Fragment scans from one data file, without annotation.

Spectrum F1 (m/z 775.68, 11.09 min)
126.90;999
775.68;23
603.78;23
483.76;20
